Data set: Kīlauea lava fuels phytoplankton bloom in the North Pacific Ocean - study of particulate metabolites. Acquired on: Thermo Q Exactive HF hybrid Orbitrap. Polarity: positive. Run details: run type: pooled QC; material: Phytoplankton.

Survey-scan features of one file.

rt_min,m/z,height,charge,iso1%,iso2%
1.95,111.5222,5.7e4,-,-,-
1.95,273.1268,4.7e4,-,-,-
1.95,144.0808,4.2e4,-,-,-
1.95,127.9669,3.4e4,-,-,-
1.95,227.0791,3.3e4,-,-,-
1.95,146.0600,6.1e4,-,-,-
1.95,213.2834,5.6e4,-,-,-
1.95,214.9002,5.2e4,-,-,-
1.96,115.9644,2.5e5,-,-,-
1.96,99.0141,9.7e4,-,-,-
1.96,166.9908,5.6e4,-,-,-
1.96,130.0652,4.1e4,-,-,-
1.96,180.5746,3.7e4,-,-,-
1.97,275.8889,1.1e5,-,-,-
1.97,115.0756,6.5e4,-,-,-
1.98,108.5179,5.5e4,-,-,-
1.98,111.5193,3.3e4,-,-,-
1.99,141.9835,1.1e5,-,-,-
2.00,156.9907,2.6e5,-,-,-
2.01,124.0413,2.4e5,-,-,-
2.02,141.9835,9.9e4,-,-,-
2.03,111.5220,6.3e4,-,-,-
2.03,249.1849,3.3e4,-,-,-
2.05,216.0959,1.4e5,-,-,-
2.05,99.0141,8.3e4,-,-,-
2.05,121.0276,3.7e4,-,-,-
2.06,167.0339,5.0e4,-,-,-
2.06,109.0420,3.3e4,-,-,-
2.06,150.0852,5.5e4,-,-,-
2.07,168.0958,4.9e4,-,-,-
2.07,246.0074,3.3e4,-,-,-
2.07,169.0859,4.9e4,-,-,-
2.10,327.2014,2.7e5,1,16,-
2.10,349.1834,1.6e5,-,-,-
2.10,372.2594,1.3e5,1,22,-
2.12,101.5280,3.2e4,-,-,-
2.12,253.1911,3.9e5,1,15,-
2.12,298.0969,1.5e5,-,-,-
2.12,314.0917,9.7e4,1,28,-
2.13,91.0547,1.4e5,-,-,-
2.13,141.9835,9.4e4,-,-,-
2.13,167.0703,3.1e4,-,-,-
2.13,94.0059,3.1e4,-,-,-
2.13,117.9547,3.9e4,-,-,-
2.14,111.5220,6.6e4,-,-,-
2.15,216.0955,1.3e5,-,-,-
2.15,99.0141,7.8e4,-,-,-
2.15,222.6103,4.2e4,-,-,-
2.15,150.9958,4.1e4,-,-,-
2.16,229.1909,3.2e4,-,-,-
2.18,358.2071,8.7e4,-,-,-
2.19,111.0920,3.1e4,-,-,-
2.20,227.1753,1.7e5,1,14,-
2.20,126.9721,1.6e5,-,-,-
2.20,99.0140,7.2e4,-,-,-
2.21,216.0958,1.4e5,-,-,-
2.22,284.1492,1.1e5,-,-,-
2.22,141.9835,1.2e5,-,-,-
2.23,214.1151,5.5e4,-,-,-
2.24,216.0952,1.2e5,1,16,-
2.24,158.1176,5.9e4,-,-,-
2.24,173.9593,3.7e4,-,-,-
2.25,111.5222,6.4e4,-,-,-
2.25,126.9556,4.1e4,-,-,-
2.25,141.9835,9.4e4,-,-,-
2.25,109.0420,3.3e4,-,-,-
2.26,99.0140,7.1e4,-,-,-
2.26,171.1014,4.8e4,-,-,-
2.27,214.0637,4.5e4,-,-,-
2.27,372.1866,3.6e4,-,-,-
2.29,171.1014,3.5e4,-,-,-
2.30,141.9835,9.5e4,-,-,-
2.30,174.1125,7.4e4,-,-,-
2.30,128.1071,5.5e4,-,-,-
2.31,156.1020,5.8e4,-,-,-
2.32,99.0141,7.4e4,-,-,-
2.32,155.0702,5.3e4,-,-,-
2.33,147.0989,1.3e5,-,-,-
2.33,181.9882,5.4e4,-,-,-
2.34,245.1860,8.3e4,-,-,-
2.34,255.9441,5.9e4,-,-,-
2.34,141.9835,9.4e4,-,-,-
2.34,99.0141,9.2e4,-,-,-
2.36,216.0961,1.5e5,-,-,-
2.36,174.0696,3.4e4,-,-,-
2.36,135.1169,3.2e4,-,-,-
2.36,97.9692,3.1e4,-,-,-
2.36,134.0934,1.4e5,-,-,-
2.36,146.0918,6.0e4,-,-,-
2.36,171.1015,3.9e4,-,-,-
2.36,163.1168,3.6e4,-,-,-
2.37,166.1358,6.2e5,1,5,-
2.37,125.9643,8.2e4,-,-,-
2.37,121.0952,6.5e4,-,-,-
2.37,181.1273,5.4e4,-,-,-
2.37,120.0889,5.2e4,-,-,-
2.37,133.0856,4.9e4,-,-,-
2.37,378.2147,3.7e4,-,-,-
2.37,147.6418,3.7e4,-,-,-
2.37,118.0733,3.6e4,-,-,-
2.37,148.5720,3.6e4,-,-,-
2.37,260.9244,3.5e4,-,-,-
2.37,164.1262,3.7e5,-,-,-
2.37,278.8904,3.3e4,-,-,-
2.38,146.0934,1.0e5,-,-,-
2.38,139.9822,7.6e4,-,-,-
2.38,111.5221,5.0e4,-,-,-
2.38,173.9595,3.5e4,-,-,-
2.39,214.0636,6.0e4,-,-,-
2.39,222.6088,5.6e4,-,-,-
2.39,142.1227,4.6e4,-,-,-
2.40,160.1332,7.9e4,-,-,-
2.40,151.0914,6.8e4,-,-,-
2.40,197.0969,6.0e4,-,-,-
2.42,130.0080,4.3e5,-,-,-
2.42,216.0952,1.4e5,-,-,-
2.43,99.0140,8.3e4,-,-,-
2.43,148.5224,6.7e4,-,-,-
2.44,331.9160,3.7e4,-,-,-
2.46,149.9561,3.6e4,-,-,-
2.46,222.6093,4.0e4,-,-,-
2.47,190.0723,9.9e4,-,-,-
2.47,111.5220,5.3e4,-,-,-
2.47,214.0639,4.8e4,-,-,-
2.47,265.1546,4.3e4,-,-,-
2.50,216.0959,1.5e5,-,-,-
2.50,112.0182,2.8e5,-,-,-
2.50,99.5127,2.6e5,-,-,-
2.51,141.9836,9.3e4,-,-,-
2.51,111.0206,6.5e5,-,-,-
2.51,184.9856,1.8e5,-,-,-
2.51,186.9809,7.2e4,-,-,-
2.51,113.0170,5.3e4,-,-,-
2.51,171.1015,4.5e4,-,-,-
2.52,99.0141,8.2e4,-,-,-
2.52,112.5199,3.5e4,-,-,-
2.52,184.4855,3.2e4,-,-,-
2.53,195.9935,1.6e5,-,-,-
2.53,178.9907,1.2e5,-,-,-
2.54,98.0140,5.7e4,-,-,-
2.54,132.5313,3.8e4,-,-,-
2.55,111.5220,5.4e4,-,-,-
2.57,173.9594,3.3e4,-,-,-
2.59,245.1861,7.2e4,-,-,-
2.60,157.0859,5.1e4,-,-,-
2.60,241.2273,4.7e4,-,-,-
2.60,111.5219,5.8e4,-,-,-
2.61,214.1150,4.1e4,-,-,-
2.61,101.5280,3.6e4,-,-,-
2.61,295.1653,3.4e4,-,-,-
2.62,149.0449,6.8e4,-,-,-
2.63,167.0554,1.2e5,-,-,-
2.64,190.0713,6.1e4,-,-,-
2.65,141.9835,9.0e4,-,-,-
2.65,206.0672,5.6e4,-,-,-
2.65,157.0858,4.8e4,-,-,-
2.65,111.5213,4.3e4,-,-,-
2.67,171.1012,3.5e4,-,-,-
2.67,230.0846,3.2e4,-,-,-
2.68,157.0856,4.5e4,-,-,-
2.69,100.0332,4.8e4,-,-,-
2.70,122.0195,4.6e5,-,-,-
2.71,132.0037,1.2e5,-,-,-
2.71,111.5220,5.7e4,-,-,-
2.71,141.9835,1.0e5,-,-,-
2.74,222.6073,4.5e4,-,-,-
2.75,171.1015,3.4e4,-,-,-
2.75,216.0960,1.4e5,-,-,-
2.76,157.0859,4.6e4,-,-,-
2.76,214.0637,4.9e4,-,-,-
2.78,102.0134,1.5e5,-,-,-
2.78,141.9835,9.0e4,-,-,-
2.78,99.0141,8.3e4,-,-,-
2.79,111.0205,5.5e5,-,-,-
2.80,371.2277,1.3e5,1,22,-
2.80,416.2856,7.1e4,-,-,-
2.80,99.0141,8.2e4,-,-,-
2.80,393.2095,6.7e4,-,-,-
2.81,159.9619,4.7e4,-,-,-
2.83,111.5221,5.2e4,-,-,-
2.83,161.0961,3.5e4,-,-,-
2.84,99.0140,6.5e4,-,-,-
2.85,214.0641,4.9e4,-,-,-
2.85,171.1015,3.3e4,-,-,-
2.85,222.6076,4.6e4,-,-,-
2.85,214.1158,4.5e4,-,-,-
2.86,198.0010,4.1e4,-,-,-
2.87,141.9835,8.6e4,-,-,-
2.87,99.0141,8.1e4,-,-,-
2.88,94.5472,4.1e4,-,-,-
2.89,216.0959,1.5e5,-,-,-
2.90,402.2335,5.4e4,-,-,-
2.91,169.1223,6.3e4,-,-,-
2.92,146.0933,4.3e4,-,-,-
2.92,329.1343,3.9e4,-,-,-
2.92,222.6087,3.5e4,-,-,-
2.93,141.9835,8.1e4,-,-,-
2.94,99.0140,7.4e4,-,-,-
2.97,216.0961,1.3e5,-,-,-
2.97,185.1148,2.3e5,1,9,-
2.97,99.0140,8.5e4,-,-,-
2.97,157.0858,4.9e4,-,-,-
2.97,214.0638,4.4e4,-,-,-
2.98,163.1328,5.1e5,1,9,-
2.98,107.0706,5.3e4,-,-,-
2.99,208.1907,1.0e5,-,-,-
2.99,180.1594,6.5e4,-,-,-
2.99,190.0321,6.3e4,-,-,-
3.00,157.0856,4.3e4,-,-,-
3.00,171.1015,3.7e4,-,-,-
3.01,99.0140,7.4e4,-,-,-
3.01,273.9547,3.2e4,-,-,-
3.01,325.1758,7.7e4,-,-,-
3.06,119.0857,3.4e4,-,-,-
3.07,99.0141,6.8e4,-,-,-
3.07,197.0969,1.1e5,-,-,-
3.07,151.0914,1.1e5,-,-,-
3.07,214.9003,3.7e4,-,-,-
3.08,141.9835,7.4e4,-,-,-
3.08,178.0800,4.7e4,-,-,-
3.08,157.0857,4.1e4,-,-,-
3.09,196.0906,5.6e5,1,9,-
3.09,150.0851,5.2e5,1,9,-
3.09,218.0725,1.1e5,1,19,-
3.09,241.1484,3.9e4,-,-,-
3.09,149.0789,3.8e4,-,-,-
3.10,214.1151,4.8e4,-,-,-
3.10,148.0185,3.6e5,-,-,-
3.11,195.0845,3.2e4,-,-,-
3.11,216.0962,1.7e5,-,-,-
3.11,99.0140,7.4e4,-,-,-
3.12,141.9835,6.5e4,-,-,-
3.12,214.0639,5.1e4,-,-,-
3.12,157.0855,4.5e4,-,-,-
3.12,111.5220,3.8e4,-,-,-
3.14,171.1015,3.9e4,-,-,-
3.15,216.0940,1.3e5,-,-,-
3.15,99.0141,6.7e4,-,-,-
3.15,222.6066,4.6e4,-,-,-
3.15,160.9870,3.7e4,-,-,-
3.17,111.5220,3.8e4,-,-,-
3.18,150.0142,5.0e5,-,-,-
3.18,99.0141,6.1e4,-,-,-
3.19,439.1014,5.3e4,-,-,-
3.19,263.9259,4.2e4,-,-,-
3.20,119.0857,4.6e4,-,-,-
3.20,149.0233,3.3e5,-,-,-
3.22,214.1149,6.3e4,-,-,-
3.24,243.2067,3.2e5,1,14,-
3.24,141.9835,7.5e4,-,-,-
3.24,99.0141,7.2e4,-,-,-
3.25,214.0631,4.0e4,-,-,-
3.26,111.0205,4.8e5,-,-,-
3.28,157.0859,4.3e4,-,-,-
3.28,123.0442,3.9e4,-,-,-
3.29,111.5220,3.5e4,-,-,-
3.29,171.1015,3.9e4,-,-,-
3.31,141.9834,7.3e4,-,-,-
3.31,99.0140,5.3e4,-,-,-
3.31,111.5218,4.0e4,-,-,-
3.33,199.9965,4.7e4,-,-,-
3.33,214.1148,4.5e4,-,-,-
3.34,141.9834,6.8e4,-,-,-
3.35,176.0134,2.2e5,-,-,-
3.35,111.5220,4.9e4,-,-,-
3.35,119.0857,3.9e4,-,-,-
3.36,99.0141,6.7e4,-,-,-
3.37,157.0856,3.8e4,-,-,-
3.38,107.0859,8.9e4,-,-,-
3.39,111.5221,4.3e4,-,-,-
3.40,149.9561,3.4e4,-,-,-
3.40,188.5634,1.5e5,-,-,-
3.40,222.6079,4.0e4,-,-,-
3.42,329.0396,5.1e4,-,-,-
3.42,339.0686,3.0e5,1,14,-
3.42,188.5633,2.1e5,-,-,-
3.42,141.9834,7.3e4,-,-,-
3.42,187.1263,3.9e4,-,-,-
3.42,181.0716,3.9e4,-,-,-
3.42,115.0950,3.4e4,-,-,-
3.43,278.0271,3.6e5,-,-,-
3.43,216.0958,1.9e5,-,-,-
3.43,214.0638,9.0e4,-,-,-
3.43,214.1150,7.1e4,-,-,-
3.43,317.0910,6.0e4,-,-,-
3.43,222.6054,5.6e4,-,-,-
3.43,111.5380,3.5e4,-,-,-
3.43,149.0233,4.1e5,-,-,-
3.44,99.5316,4.6e5,-,-,-
3.44,197.0478,3.2e4,-,-,-
3.44,216.0948,2.0e5,-,-,-
3.44,99.0139,7.6e4,-,-,-
3.45,116.0022,4.3e5,-,-,-
3.45,188.5633,2.2e5,-,-,-
3.45,274.0895,5.5e4,-,-,-
3.45,103.0506,3.2e4,-,-,-
3.46,165.0458,4.2e4,-,-,-
3.46,180.5743,3.3e4,-,-,-
3.47,157.0859,4.4e4,-,-,-
3.47,141.9834,6.5e4,-,-,-
3.47,228.2322,5.1e4,-,-,-
3.48,111.5220,4.2e4,-,-,-
3.48,245.0955,3.5e4,-,-,-
3.49,267.2066,3.4e4,-,-,-
3.50,99.0141,5.6e4,-,-,-
3.51,141.9834,6.8e4,-,-,-
3.51,119.0857,3.9e4,-,-,-
3.52,188.5633,2.0e5,-,-,-
3.53,110.0548,3.2e4,-,-,-
3.53,213.2832,6.2e4,-,-,-
3.53,214.9001,5.8e4,-,-,-
3.54,216.0954,1.6e5,-,-,-
3.55,188.5634,1.8e5,-,-,-
3.55,135.0441,5.0e4,-,-,-
3.55,157.0857,4.1e4,-,-,-
3.55,111.5379,3.7e4,-,-,-
3.56,158.0029,6.7e5,-,-,-
3.56,174.9765,3.6e4,-,-,-
3.57,163.0390,9.7e4,-,-,-
3.58,111.0205,5.4e5,-,-,-
3.58,180.5745,3.1e4,-,-,-
3.59,157.0858,5.4e4,-,-,-
3.59,273.1672,3.7e4,-,-,-
3.59,251.1852,3.6e4,-,-,-
3.59,265.1911,4.5e4,-,-,-
3.61,262.9875,1.9e5,-,-,-
3.61,234.0342,1.3e5,-,-,-
3.61,259.0165,1.2e5,-,-,-
3.61,220.0281,9.0e4,-,-,-
3.61,99.0141,6.7e4,-,-,-
3.61,254.0699,3.6e4,-,-,-
3.61,289.0495,3.5e4,-,-,-
3.61,208.0350,3.4e4,-,-,-
3.62,243.0441,4.0e5,1,14,-
3.62,227.0666,7.7e4,-,-,-
3.62,157.0857,5.1e4,-,-,-
3.62,111.5220,4.7e4,-,-,-
3.62,339.0190,3.9e4,-,-,-
3.62,202.0176,3.9e4,-,-,-
3.62,105.0339,5.7e4,-,-,-
3.62,304.0141,5.5e4,-,-,-
3.62,224.0498,5.0e4,-,-,-
3.63,226.0454,2.1e5,1,9,-
3.63,234.9926,1.7e5,-,-,-
3.63,276.0192,1.3e5,-,-,-
3.63,249.0615,1.3e5,-,-,-
3.63,123.0442,6.5e4,-,-,-
3.63,437.2358,5.3e4,-,-,-
3.63,293.9851,3.5e4,-,-,-
3.63,248.0230,3.5e4,-,-,-
3.63,206.0394,3.4e4,-,-,-
3.63,284.0707,5.6e4,-,-,-
3.64,432.2805,7.3e5,1,21,3
3.64,415.2538,9.3e4,1,29,-
3.64,216.0959,1.3e5,-,-,-
3.64,460.3118,5.5e4,-,-,-
3.64,222.6068,4.3e4,-,-,-
3.65,127.9669,3.5e4,-,-,-
3.68,111.5220,4.7e4,-,-,-
3.68,111.0920,3.0e5,-,-,-
3.69,141.9834,6.2e4,-,-,-
3.69,206.0448,4.3e4,-,-,-
3.72,251.2117,3.1e4,-,-,-
3.73,120.0238,7.0e5,-,-,-
3.73,446.2597,6.8e4,-,-,-
3.74,188.5633,1.7e5,-,-,-
3.74,99.0138,4.9e4,-,-,-
3.74,217.1070,4.4e5,1,9,-
3.74,262.1648,9.4e4,-,-,-
3.74,173.0808,9.1e4,-,-,-
3.74,234.1336,8.7e4,-,-,-
3.74,119.0857,3.3e4,-,-,-
3.75,239.0889,1.1e5,-,-,-
3.75,111.5220,4.3e4,-,-,-
3.76,99.0141,6.0e4,-,-,-
3.77,111.0205,5.4e5,-,-,-
3.77,94.5472,5.3e4,-,-,-
3.77,279.1703,3.6e4,-,-,-
3.78,120.0238,6.7e5,1,3,-
3.81,111.5221,5.5e4,-,-,-
3.81,149.9561,3.2e4,-,-,-
3.82,460.2391,3.9e4,-,-,-
3.83,157.0857,3.7e4,-,-,-
3.86,111.0205,5.7e5,-,-,-
3.87,216.0962,1.2e5,-,-,-
3.88,149.0233,3.6e5,-,-,-
3.88,151.0914,6.3e4,-,-,-
3.88,157.0858,3.8e4,-,-,-
3.89,188.5634,2.2e5,-,-,-
3.89,111.5221,6.0e4,-,-,-
3.89,98.9846,4.9e4,-,-,-
3.89,119.0856,3.5e4,-,-,-
3.89,216.0949,1.3e5,-,-,-
3.89,236.1127,6.6e4,-,-,-
3.89,159.0652,4.9e4,-,-,-
3.90,183.0781,6.0e4,-,-,-
3.90,99.0141,4.7e4,-,-,-
3.91,172.1331,2.4e5,-,-,-
3.91,217.1910,4.5e4,-,-,-
3.92,213.2832,4.5e4,-,-,-
